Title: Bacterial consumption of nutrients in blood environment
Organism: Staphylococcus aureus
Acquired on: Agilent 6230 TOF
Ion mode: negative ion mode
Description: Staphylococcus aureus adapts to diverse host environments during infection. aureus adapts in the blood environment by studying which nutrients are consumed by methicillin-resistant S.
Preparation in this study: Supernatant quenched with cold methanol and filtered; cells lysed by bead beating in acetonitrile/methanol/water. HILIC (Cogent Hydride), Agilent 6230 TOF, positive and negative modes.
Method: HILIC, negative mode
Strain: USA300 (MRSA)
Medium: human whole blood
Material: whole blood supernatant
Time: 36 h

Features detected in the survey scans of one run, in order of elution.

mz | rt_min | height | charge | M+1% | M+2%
253.045 | 4.35 | 1.6e4 | - | - | -
89.024 | 4.35 | 1.4e4 | - | - | -
362.959 | 4.36 | 7.8e3 | - | - | -
111.877 | 4.38 | 1.2e4 | - | - | -
830.584 | 4.38 | 8.9e3 | - | - | -
187.008 | 4.38 | 8.8e3 | - | - | -
209.989 | 4.40 | 3.7e4 | - | - | -
416.892 | 4.40 | 7.7e3 | - | - | -
242.937 | 4.40 | 7.4e3 | - | - | -
248.046 | 4.40 | 7.3e3 | - | - | -
317.030 | 4.40 | 6.4e3 | - | - | -
295.044 | 4.41 | 3.2e4 | 1 | 21 | -
792.529 | 4.41 | 2.8e4 | 1 | 51 | -
854.564 | 4.41 | 1.6e4 | - | - | -
299.050 | 4.41 | 1.3e4 | - | - | -
176.040 | 4.41 | 1.1e4 | - | - | -
938.533 | 4.41 | 8.2e3 | 1 | 62 | -
820.548 | 4.41 | 7.8e3 | - | - | -
274.027 | 4.41 | 7.4e3 | - | - | -
272.038 | 4.43 | 1.5e4 | - | - | -
264.932 | 4.43 | 1.4e4 | - | - | -
269.008 | 4.45 | 2.7e4 | - | - | -
158.988 | 4.45 | 2.1e4 | - | - | -
338.912 | 4.45 | 1.7e4 | - | - | -
1021.646 | 4.45 | 1.2e4 | - | - | -
295.903 | 4.45 | 1.2e4 | - | - | -
860.518 | 4.45 | 1.0e4 | 1 | 51 | 54
329.961 | 4.45 | 9.8e3 | - | - | -
298.896 | 4.45 | 6.4e3 | - | - | -
870.546 | 4.46 | 2.1e4 | 1 | 53 | -
794.532 | 4.46 | 1.3e4 | 1 | 48 | -
223.999 | 4.46 | 1.3e4 | - | - | -
283.949 | 4.46 | 1.2e4 | - | - | -
337.930 | 4.46 | 1.0e4 | - | - | -
104.954 | 4.46 | 8.9e3 | - | - | -
298.028 | 4.46 | 8.5e3 | - | - | -
342.992 | 4.46 | 7.6e3 | - | - | -
377.086 | 4.46 | 6.6e3 | - | - | -
356.905 | 4.48 | 2.2e4 | - | - | -
855.571 | 4.48 | 8.2e3 | 1 | 50 | -
414.899 | 4.50 | 8.3e3 | - | - | -
162.957 | 4.50 | 8.0e3 | - | - | -
275.941 | 4.51 | 3.4e4 | - | - | -
254.956 | 4.51 | 3.1e4 | - | - | -
355.914 | 4.51 | 1.9e4 | - | - | -
327.034 | 4.51 | 1.7e4 | - | - | -
136.865 | 4.51 | 1.7e4 | - | - | -
277.910 | 4.51 | 1.2e4 | - | - | -
289.946 | 4.51 | 1.1e4 | - | - | -
374.893 | 4.51 | 1.0e4 | - | - | -
379.000 | 4.51 | 9.6e3 | - | - | -
147.973 | 4.51 | 8.0e3 | - | - | -
254.023 | 4.51 | 7.1e3 | - | - | -
519.161 | 4.51 | 7.0e3 | - | - | -
143.980 | 4.53 | 3.4e4 | - | - | -
137.033 | 4.53 | 2.6e4 | - | - | -
173.016 | 4.53 | 1.3e4 | - | - | -
303.010 | 4.53 | 1.2e4 | - | - | -
350.914 | 4.53 | 1.1e4 | - | - | -
99.971 | 4.53 | 9.5e3 | - | - | -
316.928 | 4.53 | 6.3e3 | - | - | -
180.968 | 4.55 | 3.1e4 | - | - | -
334.926 | 4.55 | 2.3e4 | 1 | 21 | -
400.984 | 4.55 | 7.3e3 | - | - | -
264.969 | 4.56 | 8.5e3 | - | - | -
416.893 | 4.56 | 8.3e3 | - | - | -
289.053 | 4.56 | 7.8e3 | - | - | -
159.063 | 4.56 | 7.6e3 | - | - | -
300.916 | 4.56 | 7.1e3 | - | - | -
248.048 | 4.56 | 7.0e3 | - | - | -
541.138 | 4.56 | 6.7e3 | - | - | -
362.101 | 4.58 | 3.5e4 | 1 | 20 | 35
356.902 | 4.58 | 2.2e4 | - | - | -
326.118 | 4.58 | 1.6e4 | - | - | -
650.139 | 4.58 | 1.5e4 | 1 | 41 | 37
285.935 | 4.58 | 1.1e4 | - | - | -
432.890 | 4.58 | 1.0e4 | - | - | -
434.884 | 4.58 | 9.6e3 | - | - | -
148.969 | 4.58 | 9.5e3 | - | - | -
90.145 | 4.58 | 8.1e3 | - | - | -
539.136 | 4.58 | 7.7e3 | - | - | -
872.558 | 4.58 | 6.5e3 | - | - | -
348.076 | 4.58 | 6.3e3 | - | - | -
389.124 | 4.60 | 1.7e4 | - | - | -
308.098 | 4.60 | 1.5e4 | - | - | -
270.056 | 4.60 | 1.2e4 | - | - | -
313.167 | 4.60 | 7.3e3 | - | - | -
378.099 | 4.60 | 6.4e3 | - | - | -
225.012 | 4.61 | 1.1e4 | - | - | -
286.139 | 4.61 | 8.1e3 | - | - | -
299.048 | 4.63 | 3.6e4 | - | - | -
230.007 | 4.63 | 3.5e4 | - | - | -
287.050 | 4.63 | 3.3e4 | - | - | -
293.928 | 4.63 | 3.1e4 | - | - | -
246.023 | 4.63 | 2.4e4 | - | - | -
300.064 | 4.63 | 2.0e4 | - | - | -
301.060 | 4.63 | 1.7e4 | - | - | -
174.015 | 4.63 | 1.7e4 | - | - | -
361.042 | 4.63 | 1.6e4 | - | - | -
268.010 | 4.63 | 1.6e4 | - | - | -
